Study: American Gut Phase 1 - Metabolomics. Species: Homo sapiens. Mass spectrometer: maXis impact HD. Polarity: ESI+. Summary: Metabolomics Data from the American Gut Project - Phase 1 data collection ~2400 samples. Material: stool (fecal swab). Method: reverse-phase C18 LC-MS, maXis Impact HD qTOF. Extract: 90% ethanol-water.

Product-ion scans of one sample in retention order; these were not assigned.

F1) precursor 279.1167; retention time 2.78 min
89.0598 114
120.0825 203
138.0343 198
147.0385 745
148.0388 95
160.0456 446
160.9943 116
179.0008 170
182.0570 305
205.0128 197
223.0210 106
235.0893 165
249.0410 150
279.1170 999

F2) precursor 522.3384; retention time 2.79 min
87.0434 33
89.0592 456
133.0856 489
134.0893 31
177.1120 231
221.1385 74
265.1654 43
459.2797 33
503.3066 999
504.3103 215
505.3096 50
520.3330 864
522.3376 44

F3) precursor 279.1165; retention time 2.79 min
89.0606 191
133.0852 112
138.0331 351
147.0370 579
160.0466 259
160.9873 129
178.9994 125
182.0564 282
204.0706 241
205.0139 373
226.0854 98
247.0493 152
257.1057 116
279.1172 999

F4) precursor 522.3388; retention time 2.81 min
87.0433 36
89.0594 503
131.0706 34
133.0858 525
134.0887 40
177.1122 226
221.1382 73
265.1641 34
459.2801 30
503.3070 999
504.3108 242
505.3121 57
520.3334 875
522.3388 41

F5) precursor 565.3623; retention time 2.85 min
89.0591 417
133.0854 462
177.1114 231
221.1369 71
265.1653 42
547.3328 999
548.3354 231
549.3370 64
565.3625 403

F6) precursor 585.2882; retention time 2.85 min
583.2957 372
585.2889 999

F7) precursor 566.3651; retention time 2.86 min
89.0594 275
133.0856 281
177.1121 143
221.1379 47
265.1647 31
547.3327 664
548.3358 172
549.3392 36
564.3597 999
566.3657 62

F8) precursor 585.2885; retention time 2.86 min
583.2946 429
585.2887 999

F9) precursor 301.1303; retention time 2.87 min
89.0603 150
138.0312 213
147.0388 817
160.0466 385
179.0039 140
182.0592 604
204.0716 532
205.0144 307
222.0198 104
226.0860 179
231.0316 138
249.0429 195
270.1115 89
301.1304 999

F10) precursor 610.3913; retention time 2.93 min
89.0593 232
133.0857 256
177.1118 120
591.3596 453
592.3621 128
608.3860 999
610.3909 62

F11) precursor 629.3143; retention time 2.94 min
627.2463 14
627.3194 383
629.3149 999

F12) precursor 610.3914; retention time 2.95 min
89.0594 236
133.0856 250
177.1125 124
221.1378 41
591.3589 467
592.3629 135
608.3854 999
610.3908 74

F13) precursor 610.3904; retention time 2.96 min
87.0435 32
89.0594 289
133.0858 284
177.1128 115
221.1377 35
591.3588 463
592.3621 132
608.3853 999
610.3907 59

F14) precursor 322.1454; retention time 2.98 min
89.0602 299
101.0597 122
128.1089 108
160.0463 205
204.0723 122
205.0973 167
221.0702 202
223.2710 146
291.1274 115
291.8347 195
302.1244 153
305.1481 181
315.1665 125
322.1444 999

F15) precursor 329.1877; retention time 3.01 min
87.0428 90
89.0592 999
90.0603 64
102.0669 35
107.0682 39
133.0858 537
134.0896 60
144.0770 412
166.0891 451
177.1114 254
188.1034 175
210.1125 56
221.1369 102
283.1737 64

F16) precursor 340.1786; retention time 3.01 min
89.0598 16
90.0608 8
133.0840 15
142.0347 7
144.0789 15
145.0786 6
166.0884 14
177.1133 9
207.0584 5
329.6927 17
337.6713 15
338.1723 34
338.6786 8
340.1783 999

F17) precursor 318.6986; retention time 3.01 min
80.0545 165
87.0426 56
89.0591 980
102.0671 224
111.0730 70
124.0805 215
133.0855 999
134.0879 58
146.0934 120
155.0994 235
168.1070 46
177.1119 469
199.1269 53
221.1392 52

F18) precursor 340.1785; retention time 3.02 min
89.0589 48
133.0855 14
200.0462 5
201.9042 6
287.1598 5
337.6719 9
338.1724 48
338.6721 6
340.1790 999

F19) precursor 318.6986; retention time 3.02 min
80.0539 142
87.0442 45
89.0593 999
102.0672 181
107.0687 31
111.0733 67
124.0806 150
133.0854 673
134.0890 36
146.0932 99
155.0996 224
164.1036 41
177.1118 330
221.1374 65

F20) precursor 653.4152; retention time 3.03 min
87.0433 44
89.0595 499
131.0699 33
133.0854 551
134.0881 64
175.0959 37
177.1117 250
221.1375 65
265.1630 35
635.3837 968
636.3881 304
637.3881 73
650.3652 36
653.4140 999

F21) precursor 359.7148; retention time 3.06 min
89.0592 999
133.0853 623
144.0772 285
166.0889 364
177.1126 257
188.1040 309
207.0550 79
210.1153 246
221.1411 79
232.1323 110
251.0796 73
254.1432 72
337.1675 84
351.2013 336

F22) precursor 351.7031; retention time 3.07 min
89.0592 999
90.0623 83
133.0858 581
134.0899 79
144.0770 638
166.0904 506
175.0984 43
177.1116 220
188.1037 310
210.1149 142
221.1378 120
232.1299 36
283.1756 72
351.7018 47

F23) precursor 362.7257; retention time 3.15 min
80.0534 211
87.0423 138
89.0594 999
90.0638 77
102.0682 284
111.0726 74
124.0807 211
133.0857 974
142.0913 57
146.0935 136
155.1000 242
177.1123 461
199.1255 141
221.1383 137

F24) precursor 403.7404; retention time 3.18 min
89.0593 999
133.0853 773
144.0764 231
166.0897 246
177.1130 338
188.1044 192
210.1165 231
221.1385 98
232.1313 213
243.1512 81
254.1461 105
384.2349 104
395.2263 405
395.7341 107

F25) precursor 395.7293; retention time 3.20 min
89.0590 999
90.0618 118
102.0683 63
131.0719 82
133.0845 927
134.0878 118
144.0764 490
155.1002 66
166.0908 553
177.1119 321
188.1046 307
210.1177 195
221.1385 143
232.1291 99

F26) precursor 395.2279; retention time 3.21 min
87.0427 85
89.0595 999
124.0798 54
133.0851 770
144.0776 424
146.0952 54
155.1003 74
166.0896 236
177.1119 478
188.1034 227
210.1163 152
221.1368 166
265.1688 77
393.2077 82

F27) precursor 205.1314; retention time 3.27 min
93.0693 80
98.9771 55
118.0655 86
146.0830 55
166.0492 80
166.9974 55
178.1213 216
179.1262 105
196.1269 148
203.0014 59
205.1323 999

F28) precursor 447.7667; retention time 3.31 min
89.0593 999
103.0399 96
133.0858 776
144.0775 126
166.0883 280
177.1124 428
188.1030 223
210.1164 178
221.1385 200
232.1295 184
254.1449 80
428.2622 101
439.2515 402
439.7540 166

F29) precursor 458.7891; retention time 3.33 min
87.0427 152
89.0598 999
124.0803 130
133.0856 909
144.0769 167
155.0981 185
166.0896 153
177.1129 501
188.1044 232
199.1252 149
210.1143 137
221.1387 187
243.1510 159
457.2331 513

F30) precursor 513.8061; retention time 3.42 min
89.0593 844
133.0857 999
144.0784 298
166.0885 357
177.1121 418
188.1025 403
210.1161 284
254.1434 269
276.1542 142
494.3022 141
502.8177 212
505.2942 457
505.7963 366
513.8047 310

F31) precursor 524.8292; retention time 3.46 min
87.0423 120
89.0593 999
133.0858 975
144.0780 216
166.0899 287
177.1122 791
188.1029 265
210.1174 145
221.1384 341
232.1286 154
243.1523 132
254.1434 142
516.3157 109
523.2746 601

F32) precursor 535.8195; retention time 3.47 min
89.0593 999
133.0852 946
144.0775 282
177.1130 504
188.1044 508
221.1380 424
232.1288 331
254.1425 285
276.1531 328
524.8276 330
525.3250 224
527.3057 861
527.8090 405
535.8165 820

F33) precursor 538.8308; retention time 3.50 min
80.0542 86
87.0427 154
89.0593 806
102.0678 125
111.0735 119
124.0813 133
133.0855 999
134.0905 83
155.0987 292
177.1133 806
199.1255 239
221.1384 426
243.1557 129
265.1629 156

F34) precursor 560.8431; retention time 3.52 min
80.0569 77
89.0589 761
102.0663 170
124.0809 138
133.0849 999
134.0894 91
155.0985 220
177.1115 589
178.1162 102
199.1243 291
221.1397 269
243.1486 195
265.1640 117
557.8386 77

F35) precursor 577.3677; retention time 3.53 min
89.0595 819
133.0850 999
144.0737 151
177.1107 543
188.1036 145
210.1150 153
232.1293 195
254.1430 184
568.8570 462
569.3592 252
571.3307 564
571.8339 198
575.3155 223
577.3649 288

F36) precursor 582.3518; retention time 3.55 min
89.0592 995
133.0856 999
155.0997 181
166.0891 154
177.1127 948
199.1263 273
221.1379 501
243.1513 201
265.1652 237
571.3339 324
571.8342 307
579.3199 175
579.8441 371
580.3535 265

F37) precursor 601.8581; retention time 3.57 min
89.0586 617
133.0845 595
144.0765 149
177.1120 384
188.1020 187
210.1151 145
232.1309 169
590.8675 229
591.3652 146
593.3463 522
593.8514 292
599.3831 184
599.8886 170
601.8577 999

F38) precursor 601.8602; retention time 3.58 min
89.0596 999
124.0822 115
133.0851 977
144.0777 108
155.1005 167
177.1125 716
199.1264 149
221.1387 454
232.1309 110
243.1517 142
265.1639 163
590.8610 119
593.3492 302
601.8590 266

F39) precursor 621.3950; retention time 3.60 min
89.0595 999
133.0854 960
177.1121 745
243.9399 430
246.9229 560
247.9332 398
331.9540 388
393.9706 459
540.0069 645
558.0160 473
612.8807 377
615.3625 772
615.8615 394
621.3945 657

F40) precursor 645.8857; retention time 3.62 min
89.0591 542
133.0851 450
166.0893 100
177.1107 280
221.1367 86
254.1404 92
634.8995 149
635.4012 144
637.3754 276
637.8739 119
638.3904 98
643.4119 373
643.9163 238
645.8852 999

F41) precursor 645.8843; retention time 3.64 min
87.0424 165
89.0593 999
131.0687 185
133.0854 907
177.1116 507
221.1392 245
232.1300 131
634.8959 253
635.3950 281
637.3779 223
637.8694 296
643.4053 327
643.9102 372
645.8831 976

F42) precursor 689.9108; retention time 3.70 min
89.0592 920
124.0804 155
133.0850 878
166.0900 149
177.1115 521
254.1433 139
265.1658 358
678.9196 158
679.4200 181
681.4115 323
681.9177 122
687.4338 328
687.9330 191
689.9122 999

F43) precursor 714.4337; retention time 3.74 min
80.0543 211
89.0589 563
102.0682 297
103.0370 158
133.0854 999
155.0964 183
177.1119 727
221.1430 444
265.1636 172
287.1811 150
628.7110 161
703.4170 261
711.9094 222
712.4315 241

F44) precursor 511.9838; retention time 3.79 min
87.0427 157
89.0595 762
102.0669 211
133.0854 999
144.0777 118
155.0983 192
166.0903 269
177.1117 570
188.1023 178
199.1234 204
210.1178 115
215.1282 259
221.1360 226
243.1521 148

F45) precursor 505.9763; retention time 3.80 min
80.0559 252
87.0458 123
89.0584 999
102.0677 166
124.0808 266
131.0707 90
133.0854 955
146.0933 274
155.1007 242
177.1122 793
199.1264 220
221.1375 238
503.2982 97
503.9496 86

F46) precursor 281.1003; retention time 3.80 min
89.0621 45
97.0664 55
99.0788 40
125.0932 59
153.0393 39
163.1232 47
167.1411 57
195.0591 205
201.1777 65
221.0780 127
221.1140 39
221.1962 44
261.9965 62
281.0986 999

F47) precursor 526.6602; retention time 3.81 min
89.0598 999
102.0664 197
103.0365 178
124.0816 232
133.0853 899
144.0787 240
146.0921 171
155.0981 171
177.1129 737
188.1040 363
199.1251 329
215.1290 174
221.1400 329
232.1299 160

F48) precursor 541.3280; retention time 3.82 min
89.0589 723
133.0855 590
146.0952 129
155.1011 142
175.0980 119
177.1118 506
188.1042 146
210.1177 136
215.1269 999
216.1301 137
221.1380 265
243.1538 112
259.1535 170
523.3113 155

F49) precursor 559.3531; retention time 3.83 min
89.0590 218
133.0844 135
177.1117 117
215.1279 999
216.1333 158
259.1530 115
303.1802 192
523.3155 230
524.3149 88
541.3205 195
542.3268 62
557.3111 154
557.6423 146
559.3504 159

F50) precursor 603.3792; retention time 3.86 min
87.0427 31
89.0602 81
133.0850 106
197.1142 64
215.1279 999
216.1310 123
259.1526 102
303.1793 91
347.2076 34
567.3351 123
585.3484 109
586.3500 38
603.3799 146

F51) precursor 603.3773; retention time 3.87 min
89.0595 68
125.0955 49
133.0852 83
197.1148 52
215.1278 999
216.1321 138
259.1534 102
303.1785 153
347.2049 58
348.2118 41
567.3398 106
568.3445 56
585.3475 133
603.3757 207

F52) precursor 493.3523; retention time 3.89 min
89.0575 172
127.1119 146
135.1151 172
166.0893 175
171.1445 146
177.1072 309
243.1503 181
244.1770 150
267.1731 143
285.1803 172
303.1957 302
304.1992 143
459.2509 143
493.3473 999

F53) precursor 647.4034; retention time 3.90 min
89.0602 92
133.0851 132
197.1163 70
215.1277 999
216.1323 111
241.1439 34
259.1533 150
303.1777 100
347.2053 53
611.3616 104
629.3699 177
647.4039 217

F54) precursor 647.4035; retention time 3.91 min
89.0589 113
133.0854 164
177.1124 54
197.1139 52
215.1279 999
216.1315 133
241.1441 46
259.1533 189
303.1799 244
347.2079 86
611.3585 173
612.3668 49
629.3715 189
647.4075 458

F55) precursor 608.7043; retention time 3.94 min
87.0449 157
89.0580 765
124.0804 245
131.0683 120
133.0858 881
146.0939 108
157.0834 134
177.1120 999
178.1162 181
180.1015 465
199.1279 162
221.1372 168
303.1724 138
606.0046 120

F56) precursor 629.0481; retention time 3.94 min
89.0584 999
102.0672 188
124.0814 245
133.0856 741
177.1103 580
188.1048 310
190.1205 131
215.1278 510
219.1382 150
221.1373 156
254.1390 145
265.1633 125
288.1757 120
624.0376 202

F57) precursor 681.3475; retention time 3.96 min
133.0892 238
192.1049 255
206.0790 231
208.0970 822
266.1028 751
331.1676 591
332.1653 251
343.1656 999
344.1648 343
391.1884 809
413.1770 272
556.2649 282
679.3309 404
681.3500 377

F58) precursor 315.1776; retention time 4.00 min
123.1207 62
196.0872 58
197.0086 75
201.1405 139
211.1136 62
212.1925 85
213.0980 58
229.1338 251
257.1284 187
271.1444 123
289.0992 56
299.1530 122
300.1378 67
315.1780 999

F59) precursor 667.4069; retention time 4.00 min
82.0396 136
87.0426 136
89.0606 385
102.0670 162
133.0845 999
151.1042 126
155.0977 154
177.1142 406
199.1280 311
265.1696 195
283.1822 190
309.7050 131
384.7379 128
546.6815 134

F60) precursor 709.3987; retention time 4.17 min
89.0596 134
133.0856 70
177.1161 62
178.1157 47
200.1362 62
219.1428 45
229.1390 49
315.2259 49
458.2087 74
494.9316 52
626.3942 51
671.4128 48
707.4543 67
709.4028 999

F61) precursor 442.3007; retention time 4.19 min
89.0590 41
133.0833 62
143.1063 999
144.1085 121
177.1107 33
425.2739 282
426.2814 48
442.3025 217

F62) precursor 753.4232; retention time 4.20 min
87.0425 83
167.0712 58
229.1409 58
262.1500 70
280.1651 62
343.1696 87
353.2382 65
381.2018 55
515.6675 73
669.4239 89
693.0385 55
750.4733 79
751.4184 108
753.4275 999

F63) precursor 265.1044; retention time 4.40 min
81.0690 78
97.9887 69
133.0782 75
193.0846 85
201.1622 75
219.1673 85
221.9018 65
225.0412 69
226.1363 78
234.1316 124
238.9538 62
240.9813 78
255.0454 91
265.1055 999

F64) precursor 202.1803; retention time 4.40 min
137.9651 69
149.1302 55
150.9789 46
174.1817 564
175.1874 115
184.1685 281
197.1273 71
202.1817 999

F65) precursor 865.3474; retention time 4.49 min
80.0537 82
105.0744 94
177.1086 100
205.1904 76
269.0641 121
343.0074 80
343.0599 131
361.0774 388
379.0821 145
579.9638 82
861.4309 402
862.4264 631
863.4402 105
865.3477 999

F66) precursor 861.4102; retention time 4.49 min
133.0845 156
193.0440 95
237.0761 108
273.0564 106
300.0755 97
361.0712 162
379.0818 147
381.0915 87
429.1100 327
473.1516 106
483.3515 132
531.3224 89
619.2750 91
861.4227 999

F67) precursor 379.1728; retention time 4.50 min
93.0694 102
121.0965 58
142.1040 67
147.0798 104
165.0572 81
169.1189 84
175.0770 76
177.0548 74
250.1666 74
319.1488 77
344.2543 127
361.2814 155
362.3161 74
379.1751 999

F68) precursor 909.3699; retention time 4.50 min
131.0867 73
144.0775 71
203.1487 82
205.0697 75
405.2203 124
429.1156 90
430.1148 101
499.2642 80
616.3495 88
669.7306 77
789.3496 80
895.4068 86
906.4059 136
909.3770 999

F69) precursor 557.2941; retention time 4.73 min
102.0652 31
134.0575 62
144.0835 36
165.0895 31
214.0219 27
400.2407 30
435.3255 52
511.8072 36
536.3228 38
541.3948 50
554.3450 48
555.2709 34
555.3584 50
557.2935 999

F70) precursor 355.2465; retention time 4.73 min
121.0910 40
121.1048 52
135.1201 28
159.1153 51
167.0831 33
179.1082 30
187.1343 28
239.0833 33
263.1704 29
280.0232 39
293.1711 30
353.2178 33
353.3949 35
355.2477 999

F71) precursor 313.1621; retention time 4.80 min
95.0816 65
107.0851 67
145.1028 58
156.0739 65
167.0396 60
177.1777 109
195.1371 62
225.0902 67
260.1318 83
268.9988 60
271.2757 60
284.7093 60
311.1794 116
313.1611 999

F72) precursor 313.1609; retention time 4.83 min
105.0650 65
124.0349 105
143.0253 112
153.0605 63
155.1003 87
159.1124 70
172.0034 82
183.1453 70
209.1184 171
237.1249 94
255.1280 65
293.2091 108
311.1817 225
313.1619 999

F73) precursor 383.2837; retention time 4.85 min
171.1375 999
172.1411 121
365.2541 110

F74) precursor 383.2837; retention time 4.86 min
171.1376 999
172.1408 147
365.2564 120

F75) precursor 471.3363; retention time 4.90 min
89.0592 34
133.0855 31
171.1381 999
172.1414 96
453.3065 150
454.3107 50
471.3367 32

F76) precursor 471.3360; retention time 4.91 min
133.0854 35
171.1377 999
172.1415 117
453.3068 166
454.3106 41
471.3365 34

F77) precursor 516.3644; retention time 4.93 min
89.0592 40
133.0853 38
171.1379 999
172.1415 116
497.3334 161
498.3359 46
514.3590 202

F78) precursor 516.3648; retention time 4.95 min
89.0595 44
133.0856 54
171.1379 999
172.1412 122
497.3321 187
498.3363 46
514.3590 208

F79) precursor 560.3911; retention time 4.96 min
89.0593 49
133.0850 58
171.1379 999
172.1410 116
541.3592 196
542.3611 49
558.3846 410

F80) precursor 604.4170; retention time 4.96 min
89.0592 58
133.0857 55
171.1377 999
172.1413 125
585.3843 165
586.3879 47
602.4112 474
604.4175 36

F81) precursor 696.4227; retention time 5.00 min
171.1406 25
551.3028 25
696.4226 999

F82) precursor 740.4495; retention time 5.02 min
171.1400 33
172.1431 19
595.3320 33
737.5060 15
740.4482 999

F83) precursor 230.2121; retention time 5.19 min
85.1003 43
184.2150 82
202.2167 999
203.1951 50
203.2218 307
211.1431 54
212.1997 488
212.2390 75
213.1976 35
230.2144 902

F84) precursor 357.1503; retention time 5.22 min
91.0556 799
95.0849 849
107.0849 649
119.0854 724
125.0779 899
133.0838 749
146.1708 949
197.1852 899
203.1249 774
211.0785 824
326.2243 674
333.1765 799
341.2426 999
346.8969 699

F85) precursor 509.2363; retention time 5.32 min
106.0704 103
117.0705 100
144.0779 128
151.0773 272
165.0942 150
272.1724 103
389.1985 125
420.1598 169
421.2275 141
427.1804 113
449.2067 222
450.2214 160
471.1848 116
509.2422 999

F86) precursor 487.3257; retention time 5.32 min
95.0889 103
109.1003 106
161.1344 106
185.1360 128
187.1489 124
231.1767 115
233.1910 234
247.1647 216
277.0026 112
293.2089 128
353.2303 225
444.1461 230
485.2985 178
487.3237 999

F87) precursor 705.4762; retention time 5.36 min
201.1629 32
221.1539 43
339.2678 66
355.2609 105
357.2790 999
358.2809 181
359.2874 40
373.2730 63
375.2884 70
376.2919 33

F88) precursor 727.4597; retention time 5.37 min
133.0850 77
323.2553 59
340.2240 45
358.2841 89
413.2680 406
414.2695 156
415.2843 999
416.2849 340
433.2924 132
434.2983 51
665.3124 43
667.3156 43
724.4211 77
725.3343 92

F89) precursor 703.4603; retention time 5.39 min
171.1376 77
225.1633 117
227.1817 70
269.2102 81
337.2527 361
338.2527 61
355.2629 999
356.2183 61
356.2669 265
357.2816 376
358.2906 100
371.1650 82
373.2738 865
374.2754 250

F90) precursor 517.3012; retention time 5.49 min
111.1155 69
133.0864 137
135.1022 63
169.1071 75
227.2027 97
324.2598 83
399.2134 85
400.8151 63
435.1501 79
457.1491 63
487.1473 63
514.9939 67
515.3295 117
517.2990 999

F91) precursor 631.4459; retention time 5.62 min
89.0588 49
133.0856 49
199.1694 999
200.1726 125
613.4171 100
631.4465 140
